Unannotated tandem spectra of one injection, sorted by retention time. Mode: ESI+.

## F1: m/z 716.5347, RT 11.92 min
[117.098,0.279]
[175.137,0.290]
[313.201,0.172]
[351.225,0.216]
[380.245,0.222]
[389.253,0.307]
[409.271,0.478]
[438.291,0.444]
[438.787,0.170]
[447.293,0.348]
[467.312,0.487]
[467.810,0.214]
[496.330,0.330]
[496.834,0.226]
[505.336,0.410]
[525.352,0.287]
[525.861,0.183]
[554.379,0.189]
[563.382,0.183]
[621.415,0.154]
[703.722,0.154]
[713.487,0.326]
[713.741,0.417]
[713.993,0.242]
[714.237,0.210]
[714.479,0.692]
[714.727,1.000]
[714.977,0.848]

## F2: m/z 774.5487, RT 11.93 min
[117.096,0.525]
[157.127,0.413]
[175.137,0.432]
[186.129,0.452]
[366.236,0.384]
[380.248,0.366]
[389.256,0.453]
[395.256,0.697]
[395.754,0.391]
[409.271,0.651]
[419.265,0.367]
[424.273,0.627]
[438.290,0.454]
[453.296,0.626]
[467.312,0.678]
[477.304,0.447]
[482.318,0.523]
[496.331,0.377]
[511.340,0.568]
[554.373,0.371]
[563.377,0.476]
[598.401,0.375]
[679.459,0.395]
[725.500,0.704]
[725.835,1.000]
[726.170,0.542]
[737.501,0.458]
[767.521,0.587]

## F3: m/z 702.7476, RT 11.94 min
[115.082,0.406]
[117.096,0.724]
[133.090,0.524]
[157.125,0.412]
[175.138,0.915]
[226.956,1.000]
[233.177,0.543]
[409.273,0.618]
[417.262,0.609]
[431.276,0.506]
[438.292,0.515]
[447.288,0.403]
[461.294,0.391]
[482.311,0.415]
[489.320,0.461]
[497.327,0.391]
[504.328,0.675]
[511.340,0.579]
[519.338,0.463]
[526.336,0.406]
[555.372,0.670]
[562.370,0.406]
[569.370,0.594]
[577.886,0.449]
[584.382,0.491]
[620.417,0.397]
[627.422,0.451]
[699.963,0.539]

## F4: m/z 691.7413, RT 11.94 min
[117.096,0.914]
[175.139,0.903]
[226.956,0.607]
[371.241,0.408]
[388.244,0.387]
[405.251,0.359]
[418.253,0.429]
[438.287,0.435]
[439.289,0.437]
[447.292,0.476]
[468.300,0.531]
[490.312,0.398]
[497.330,0.390]
[504.329,0.374]
[525.356,0.361]
[540.357,0.463]
[554.389,0.364]
[565.357,0.366]
[570.370,0.361]
[612.412,0.429]
[620.411,0.359]
[621.418,0.510]
[667.440,0.361]
[681.438,0.398]
[688.967,0.597]
[689.207,1.000]
[689.456,0.885]
[689.727,0.516]

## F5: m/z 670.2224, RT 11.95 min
[87.051,0.054]
[226.954,0.097]
[380.255,0.065]
[380.750,0.059]
[389.253,0.047]
[409.268,0.045]
[438.288,0.063]
[447.298,0.055]
[467.309,0.049]
[525.355,0.081]
[649.438,0.070]
[655.939,0.110]
[656.193,0.092]
[656.448,0.081]
[656.689,0.061]
[666.454,0.065]
[666.712,0.157]
[666.778,0.055]
[666.949,0.623]
[667.113,0.053]
[667.200,1.000]
[667.307,0.056]
[667.450,0.716]
[667.630,0.048]
[667.699,0.426]
[667.786,0.055]
[667.950,0.357]
[668.208,0.095]

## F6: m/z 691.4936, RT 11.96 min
[87.049,0.376]
[115.081,0.393]
[117.096,1.000]
[133.090,0.435]
[157.126,0.509]
[175.135,0.528]
[226.954,0.366]
[409.270,0.356]
[437.279,0.371]
[439.286,0.351]
[461.296,0.469]
[477.303,0.364]
[483.307,0.337]
[496.333,0.337]
[497.331,0.400]
[505.341,0.464]
[525.356,0.634]
[554.372,0.378]
[583.399,0.418]
[583.938,0.329]
[613.915,0.400]
[621.404,0.519]
[656.445,0.494]
[679.463,0.366]
[681.443,0.418]
[688.465,0.346]
[688.956,0.420]
[689.456,0.776]

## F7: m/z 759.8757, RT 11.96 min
[87.050,0.564]
[99.086,0.460]
[117.096,1.000]
[157.108,0.462]
[175.137,0.678]
[215.153,0.422]
[313.203,0.440]
[375.244,0.453]
[389.256,0.790]
[409.269,0.471]
[409.770,0.521]
[431.284,0.695]
[433.271,0.483]
[438.289,0.864]
[447.295,0.743]
[460.303,0.671]
[467.312,0.824]
[467.813,0.462]
[496.333,0.747]
[505.332,0.741]
[518.343,0.473]
[525.356,0.537]
[547.364,0.656]
[621.420,0.544]
[665.449,0.525]
[679.454,0.517]
[723.486,0.610]
[737.500,0.650]

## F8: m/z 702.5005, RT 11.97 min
[87.050,0.645]
[99.087,0.386]
[108.092,0.358]
[117.096,0.854]
[157.128,0.375]
[175.139,0.664]
[186.128,0.358]
[215.147,0.416]
[226.955,1.000]
[389.251,0.350]
[431.276,0.488]
[460.298,0.413]
[467.304,0.408]
[490.318,0.336]
[496.330,0.325]
[505.331,0.336]
[519.347,0.372]
[540.361,0.344]
[563.375,0.372]
[583.398,0.499]
[639.393,0.344]
[641.944,0.339]
[679.447,0.523]
[681.960,0.488]
[682.214,0.851]
[698.958,0.738]
[699.459,0.645]
[700.479,0.372]

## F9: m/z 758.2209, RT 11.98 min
[81.037,0.540]
[117.096,0.874]
[157.110,0.521]
[175.136,0.938]
[186.129,0.740]
[226.958,0.509]
[233.176,0.619]
[389.257,0.800]
[402.263,0.637]
[409.271,0.781]
[431.287,0.573]
[433.282,0.674]
[438.291,0.891]
[447.295,0.850]
[460.302,0.831]
[467.313,0.909]
[467.814,0.489]
[489.320,1.000]
[496.331,0.509]
[505.338,0.670]
[518.346,0.670]
[525.348,0.503]
[547.367,0.654]
[563.385,0.683]
[621.417,0.561]
[679.453,0.860]
[723.485,0.521]
[737.507,0.969]

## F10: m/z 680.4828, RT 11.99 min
[117.096,0.360]
[133.090,0.387]
[388.246,0.271]
[391.227,0.240]
[432.274,0.299]
[435.260,0.222]
[439.285,0.238]
[468.300,0.290]
[475.310,0.263]
[483.323,0.222]
[525.861,0.232]
[540.365,0.262]
[555.368,0.315]
[555.874,0.241]
[569.376,0.225]
[584.387,0.249]
[621.415,0.241]
[676.964,0.690]
[677.218,0.635]
[677.411,0.808]
[677.458,0.869]
[677.714,0.442]
[677.957,0.589]
[678.206,1.000]
[678.409,0.265]
[678.460,0.680]
[678.701,0.295]
[678.947,0.214]

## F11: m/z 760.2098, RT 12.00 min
[99.085,0.694]
[117.095,0.687]
[175.136,0.550]
[186.127,0.564]
[233.177,0.434]
[380.251,0.450]
[389.257,0.447]
[402.260,0.859]
[409.267,0.457]
[431.279,0.609]
[433.284,0.420]
[438.288,0.963]
[447.294,0.722]
[460.302,1.000]
[467.309,0.479]
[467.813,0.447]
[489.326,0.735]
[496.334,0.774]
[505.331,0.491]
[518.350,0.625]
[525.351,0.919]
[563.380,0.444]
[583.392,0.429]
[665.446,0.422]
[679.462,0.684]
[680.467,0.427]
[723.491,0.420]
[737.507,0.512]

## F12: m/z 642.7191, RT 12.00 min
[117.096,0.228]
[175.138,0.235]
[363.204,0.278]
[367.227,0.204]
[380.245,0.204]
[389.249,0.200]
[396.246,0.301]
[402.260,0.226]
[409.276,0.224]
[425.268,0.217]
[438.289,0.514]
[447.292,0.241]
[454.287,0.265]
[460.301,0.201]
[467.310,0.549]
[496.333,0.306]
[496.837,0.200]
[505.329,0.257]
[518.347,0.232]
[525.351,0.272]
[525.855,0.278]
[537.321,0.204]
[554.373,0.422]
[554.873,0.243]
[583.389,0.292]
[612.914,0.211]
[640.410,1.000]
[640.920,0.459]

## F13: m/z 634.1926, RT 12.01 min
[158.967,0.321]
[226.954,1.000]
[380.247,0.339]
[381.241,0.307]
[402.267,0.295]
[409.272,0.492]
[431.280,0.323]
[432.272,0.351]
[438.289,0.409]
[447.294,0.403]
[461.290,0.359]
[461.794,0.301]
[467.311,0.396]
[468.307,0.347]
[490.314,0.479]
[490.815,0.293]
[496.336,0.556]
[505.337,0.393]
[518.341,0.400]
[519.332,0.305]
[525.354,0.533]
[548.354,0.305]
[548.856,0.296]
[554.378,0.341]
[555.367,0.299]
[577.379,0.292]
[584.396,0.302]
[631.403,0.393]

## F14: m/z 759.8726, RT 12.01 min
[99.086,0.634]
[117.095,0.983]
[175.136,0.811]
[233.178,0.795]
[380.248,0.660]
[389.253,0.557]
[402.265,0.649]
[409.271,0.971]
[431.281,0.752]
[433.279,0.738]
[438.291,0.933]
[438.793,0.608]
[447.292,0.827]
[460.301,0.761]
[467.305,0.938]
[489.323,0.903]
[491.320,0.553]
[496.331,0.890]
[496.829,0.574]
[518.341,0.822]
[547.368,0.834]
[549.356,0.600]
[563.377,0.557]
[605.411,0.518]
[621.422,0.591]
[665.444,0.605]
[679.459,0.533]
[737.503,1.000]

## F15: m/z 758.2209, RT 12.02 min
[115.081,0.503]
[117.096,1.000]
[157.126,0.550]
[175.137,0.843]
[186.126,0.411]
[233.179,0.519]
[389.256,0.566]
[402.259,0.563]
[409.267,0.657]
[431.280,0.755]
[433.279,0.528]
[438.290,0.696]
[447.293,0.658]
[460.304,0.991]
[467.307,0.652]
[467.813,0.414]
[489.321,0.736]
[489.821,0.434]
[491.319,0.490]
[496.331,0.635]
[505.337,0.733]
[525.351,0.693]
[563.376,0.437]
[576.384,0.403]
[607.398,0.458]
[665.446,0.482]
[723.482,0.519]
[737.504,0.506]

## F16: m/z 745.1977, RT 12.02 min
[117.096,0.350]
[175.136,0.336]
[186.129,0.353]
[313.203,0.251]
[380.249,0.377]
[389.251,0.419]
[409.271,0.456]
[409.771,0.358]
[438.290,0.678]
[438.795,0.336]
[447.293,0.567]
[467.310,0.570]
[467.812,0.266]
[496.331,0.472]
[496.832,0.377]
[505.332,0.317]
[525.352,0.400]
[525.857,0.236]
[554.375,0.464]
[563.375,0.302]
[583.394,0.258]
[621.416,0.292]
[679.463,0.449]
[725.500,1.000]
[725.834,0.725]
[726.173,0.534]
[726.508,0.238]
[737.501,0.519]

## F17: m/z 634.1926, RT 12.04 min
[117.095,0.528]
[133.093,0.327]
[158.970,0.327]
[226.956,1.000]
[233.179,0.288]
[377.217,0.384]
[380.251,0.441]
[409.266,0.474]
[409.774,0.358]
[431.282,0.361]
[432.274,0.429]
[438.289,0.432]
[447.291,0.385]
[460.302,0.323]
[467.309,0.715]
[467.811,0.447]
[490.313,0.355]
[496.332,0.728]
[525.353,0.526]
[525.857,0.315]
[548.352,0.333]
[554.372,0.406]
[577.379,0.418]
[583.395,0.329]
[584.388,0.329]
[606.401,0.324]
[609.380,0.347]
[631.406,0.300]

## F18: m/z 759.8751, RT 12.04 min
[117.096,0.383]
[157.126,0.521]
[175.138,0.427]
[375.238,0.529]
[380.247,0.637]
[402.261,0.535]
[409.270,0.630]
[431.280,0.865]
[431.784,0.472]
[433.282,0.450]
[438.289,0.677]
[438.790,0.583]
[447.295,0.670]
[460.302,0.767]
[467.311,1.000]
[489.321,0.767]
[491.320,0.431]
[496.329,0.496]
[505.338,0.516]
[518.341,0.564]
[525.356,0.555]
[547.359,0.458]
[563.377,0.397]
[621.420,0.512]
[665.445,0.415]
[679.463,0.526]
[723.486,0.426]
[737.504,0.623]

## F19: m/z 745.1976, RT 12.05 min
[117.097,0.661]
[175.137,0.471]
[233.179,0.290]
[313.203,0.300]
[351.229,0.506]
[380.249,0.591]
[389.251,0.567]
[409.269,0.796]
[409.769,0.307]
[438.290,1.000]
[438.788,0.349]
[447.294,0.879]
[467.311,0.935]
[467.815,0.435]
[496.333,0.820]
[496.836,0.527]
[505.338,0.415]
[525.353,0.509]
[525.855,0.373]
[554.373,0.414]
[554.872,0.416]
[563.372,0.545]
[621.416,0.660]
[679.462,0.558]
[725.499,0.926]
[725.832,0.700]
[726.162,0.313]
[737.502,0.661]

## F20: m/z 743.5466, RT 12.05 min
[117.096,0.567]
[175.137,0.409]
[186.128,0.404]
[233.177,0.421]
[342.221,0.354]
[380.248,0.654]
[389.252,0.503]
[409.271,0.667]
[409.771,0.459]
[438.290,0.866]
[438.794,0.398]
[447.295,0.724]
[467.312,1.000]
[467.810,0.490]
[496.330,0.830]
[505.337,0.612]
[525.352,0.653]
[554.376,0.509]
[563.375,0.856]
[621.420,0.849]
[679.462,0.844]
[725.500,0.538]
[725.835,0.403]
[737.504,0.760]
[740.176,0.551]
[740.244,0.565]
[740.506,0.882]
[740.851,0.444]

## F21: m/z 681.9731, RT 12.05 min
[87.050,0.449]
[117.096,1.000]
[133.089,0.700]
[151.089,0.462]
[175.136,0.476]
[389.245,0.460]
[396.249,0.421]
[410.268,0.492]
[417.269,0.714]
[417.768,0.435]
[439.286,0.426]
[446.286,0.925]
[453.292,0.423]
[468.297,0.590]
[490.321,0.577]
[504.336,0.565]
[511.341,0.464]
[519.337,0.506]
[525.354,0.559]
[526.340,0.432]
[533.354,0.618]
[555.361,0.583]
[577.377,0.455]
[591.397,0.668]
[613.403,0.419]
[620.410,0.419]
[678.449,0.693]
[679.456,0.634]

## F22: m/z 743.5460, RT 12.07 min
[117.095,0.834]
[175.137,0.623]
[186.129,0.401]
[233.178,0.402]
[273.191,0.391]
[351.227,0.382]
[380.247,0.865]
[389.252,0.693]
[409.270,0.832]
[409.774,0.407]
[438.292,1.000]
[438.795,0.405]
[447.295,0.949]
[467.313,0.921]
[467.812,0.505]
[496.332,0.989]
[496.835,0.498]
[505.337,0.799]
[525.352,0.614]
[525.856,0.550]
[554.370,0.604]
[563.376,0.838]
[621.419,0.800]
[679.459,0.746]
[737.508,0.872]
[740.179,0.431]
[740.244,0.449]
[740.509,0.759]

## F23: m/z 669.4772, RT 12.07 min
[99.085,0.098]
[117.096,0.118]
[158.968,0.143]
[175.138,0.086]
[226.955,0.274]
[391.230,0.103]
[417.255,0.088]
[446.287,0.109]
[461.303,0.090]
[467.311,0.087]
[468.298,0.112]
[475.311,0.083]
[504.329,0.147]
[504.832,0.090]
[555.364,0.133]
[562.370,0.084]
[569.384,0.094]
[584.382,0.099]
[598.395,0.104]
[620.418,0.124]
[665.957,0.597]
[666.208,0.727]
[666.462,1.000]
[666.707,0.659]
[666.784,0.084]
[666.955,0.371]
[667.201,0.274]
[667.447,0.327]

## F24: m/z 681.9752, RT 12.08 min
[99.085,0.634]
[117.095,0.729]
[133.091,0.991]
[175.136,0.560]
[361.227,0.534]
[388.244,0.628]
[391.237,0.566]
[395.254,0.628]
[410.263,1.000]
[417.266,0.954]
[446.292,0.517]
[460.305,0.509]
[468.303,0.554]
[475.814,0.523]
[489.321,0.674]
[490.314,0.594]
[497.325,0.628]
[504.339,0.591]
[526.348,0.743]
[541.352,0.751]
[548.362,0.734]
[562.374,0.729]
[577.375,0.574]
[598.400,0.532]
[620.411,0.532]
[621.415,0.523]
[665.968,0.546]
[679.455,0.608]

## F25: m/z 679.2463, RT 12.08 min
[89.064,0.326]
[117.094,0.404]
[175.139,0.363]
[177.121,0.304]
[380.243,0.270]
[417.265,0.333]
[424.273,0.265]
[424.779,0.263]
[431.280,0.363]
[438.292,0.293]
[446.285,0.371]
[489.325,0.315]
[504.329,0.351]
[511.337,0.483]
[519.332,0.303]
[525.352,0.310]
[526.345,0.382]
[533.347,0.318]
[547.362,0.305]
[606.400,0.303]
[659.444,0.435]
[659.699,0.384]
[659.943,0.380]
[676.968,0.670]
[677.214,0.780]
[677.418,1.000]
[677.466,0.849]
[677.717,0.522]

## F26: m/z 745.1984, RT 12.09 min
[117.096,0.685]
[175.137,0.509]
[186.129,0.356]
[233.179,0.354]
[313.202,0.333]
[371.244,0.336]
[380.247,0.615]
[389.254,0.603]
[409.271,0.775]
[409.771,0.422]
[438.291,0.935]
[438.791,0.603]
[447.296,0.869]
[467.312,0.802]
[467.814,0.596]
[496.333,1.000]
[496.835,0.477]
[505.338,0.707]
[525.353,0.727]
[525.857,0.420]
[554.372,0.536]
[554.875,0.371]
[563.379,0.558]
[583.394,0.359]
[583.900,0.330]
[621.418,0.666]
[679.463,0.644]
[737.504,0.702]

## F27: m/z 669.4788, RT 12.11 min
[81.036,0.104]
[157.127,0.107]
[175.139,0.106]
[226.955,0.266]
[417.268,0.203]
[424.273,0.116]
[446.288,0.114]
[446.788,0.103]
[447.292,0.119]
[453.292,0.113]
[475.306,0.119]
[497.326,0.109]
[504.332,0.117]
[511.340,0.128]
[526.345,0.120]
[533.341,0.116]
[563.371,0.110]
[569.378,0.108]
[577.368,0.111]
[584.397,0.111]
[613.412,0.107]
[665.960,0.476]
[666.207,0.932]
[666.459,1.000]
[666.710,0.493]
[666.961,0.356]
[667.204,0.177]
[667.455,0.155]

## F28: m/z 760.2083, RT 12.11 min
[117.096,0.618]
[157.126,0.415]
[175.137,0.470]
[380.247,0.479]
[402.263,0.777]
[409.270,0.747]
[431.284,0.810]
[433.280,0.476]
[438.291,0.813]
[447.294,0.606]
[460.304,1.000]
[467.311,0.736]
[467.810,0.492]
[489.328,0.740]
[489.827,0.467]
[496.332,0.905]
[505.334,0.483]
[518.344,0.511]
[518.847,0.534]
[525.352,0.466]
[547.367,0.420]
[554.377,0.414]
[576.388,0.485]
[607.406,0.474]
[621.417,0.475]
[665.445,0.553]
[679.460,0.461]
[723.484,0.485]

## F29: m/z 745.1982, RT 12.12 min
[117.096,0.570]
[157.108,0.296]
[175.137,0.469]
[186.127,0.289]
[313.202,0.318]
[351.227,0.299]
[380.249,0.670]
[389.253,0.623]
[409.271,0.871]
[409.773,0.382]
[438.291,1.000]
[438.792,0.462]
[447.294,0.801]
[467.312,0.832]
[467.812,0.480]
[496.333,0.801]
[496.836,0.417]
[505.334,0.591]
[525.355,0.646]
[525.857,0.374]
[554.374,0.490]
[554.878,0.286]
[563.378,0.561]
[612.416,0.339]
[621.420,0.732]
[679.461,0.634]
[737.503,0.799]
[738.506,0.340]

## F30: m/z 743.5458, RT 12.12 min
[117.096,0.692]
[175.137,0.581]
[186.128,0.413]
[351.228,0.391]
[380.248,0.562]
[389.252,0.592]
[409.269,0.727]
[409.771,0.302]
[438.292,0.873]
[438.794,0.426]
[447.294,0.899]
[467.311,1.000]
[467.813,0.390]
[496.332,0.878]
[496.834,0.494]
[505.337,0.643]
[525.353,0.587]
[525.855,0.417]
[554.376,0.387]
[554.877,0.290]
[563.379,0.571]
[583.396,0.304]
[621.420,0.681]
[679.462,0.857]
[737.504,0.829]
[738.506,0.312]
[740.245,0.454]
[740.501,0.443]

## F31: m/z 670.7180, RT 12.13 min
[89.065,0.594]
[99.085,0.647]
[117.097,0.858]
[133.091,0.738]
[157.126,0.970]
[175.137,0.643]
[374.228,0.556]
[377.215,0.572]
[388.243,0.668]
[410.265,0.577]
[417.266,0.671]
[424.269,0.771]
[438.293,0.584]
[439.281,0.556]
[446.288,0.874]
[453.301,0.558]
[460.307,0.566]
[461.288,0.776]
[463.293,0.584]
[468.301,0.572]
[475.309,0.980]
[504.328,1.000]
[511.339,0.615]
[519.335,0.577]
[525.351,0.570]
[533.352,0.837]
[563.379,0.720]
[584.892,0.654]

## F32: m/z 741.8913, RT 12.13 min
[117.095,0.500]
[175.137,0.391]
[186.128,0.360]
[233.180,0.385]
[313.204,0.322]
[380.249,0.643]
[389.252,0.536]
[409.271,0.736]
[438.292,0.940]
[438.790,0.325]
[447.295,0.701]
[467.312,1.000]
[467.812,0.353]
[496.333,0.806]
[496.833,0.424]
[505.337,0.632]
[525.353,0.575]
[525.857,0.423]
[554.377,0.583]
[554.877,0.296]
[563.380,0.444]
[583.393,0.357]
[612.417,0.283]
[621.420,0.533]
[679.463,0.606]
[737.502,0.706]
[738.505,0.283]
[740.242,0.400]

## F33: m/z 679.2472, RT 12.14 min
[117.096,0.530]
[157.126,0.382]
[175.137,0.589]
[389.253,0.331]
[403.251,0.327]
[409.267,0.650]
[431.278,0.368]
[438.291,0.380]
[439.286,0.331]
[460.301,0.451]
[467.314,0.457]
[475.307,0.426]
[496.335,0.556]
[511.337,0.382]
[518.341,0.309]
[555.367,0.314]
[576.385,0.377]
[613.414,0.316]
[659.205,0.377]
[659.445,0.745]
[659.696,0.947]
[659.953,0.544]
[660.201,0.493]
[676.968,0.824]
[677.212,1.000]
[677.409,0.951]
[677.457,0.990]
[677.713,0.482]

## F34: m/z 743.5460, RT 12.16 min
[117.096,0.648]
[157.126,0.355]
[175.137,0.569]
[186.129,0.441]
[233.178,0.449]
[380.248,0.486]
[389.254,0.671]
[409.271,0.882]
[409.771,0.338]
[438.291,0.914]
[438.794,0.408]
[447.295,0.832]
[467.312,1.000]
[467.812,0.395]
[496.330,0.832]
[496.835,0.506]
[505.338,0.697]
[525.353,0.678]
[525.853,0.367]
[554.373,0.576]
[563.377,0.711]
[583.397,0.426]
[621.421,0.749]
[679.462,0.807]
[737.502,0.807]
[738.509,0.359]
[740.246,0.354]
[740.497,0.322]

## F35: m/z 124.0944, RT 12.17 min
[79.062,0.058]
[83.067,0.307]
[96.073,0.052]
[105.050,0.053]
[107.066,0.192]
[121.093,0.170]
[122.101,0.364]
[124.092,1.000]

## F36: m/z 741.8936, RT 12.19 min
[117.096,0.472]
[157.127,0.263]
[175.138,0.359]
[186.128,0.443]
[233.179,0.340]
[351.230,0.282]
[380.251,0.564]
[389.255,0.449]
[409.270,0.667]
[409.772,0.298]
[438.292,1.000]
[438.795,0.370]
[447.296,0.766]
[467.312,0.923]
[467.814,0.361]
[496.331,0.784]
[496.835,0.445]
[505.339,0.691]
[525.354,0.683]
[525.857,0.396]
[554.376,0.529]
[554.874,0.271]
[563.378,0.543]
[583.395,0.339]
[621.421,0.498]
[679.462,0.613]
[737.504,0.676]
[740.249,0.347]

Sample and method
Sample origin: Mus musculus
MS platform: impact
Run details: material: feces; latitude and longitude as deposited: 32.84 N, 117.26 W; method: LC-MS C18 positive ESI, maXis Impact; health: Chagas disease (infected); extract: 50% methanol; treatment: Trypanosoma cruzi infection (CL+Luc); time: day 7 post-infection; infection phase: post
Repository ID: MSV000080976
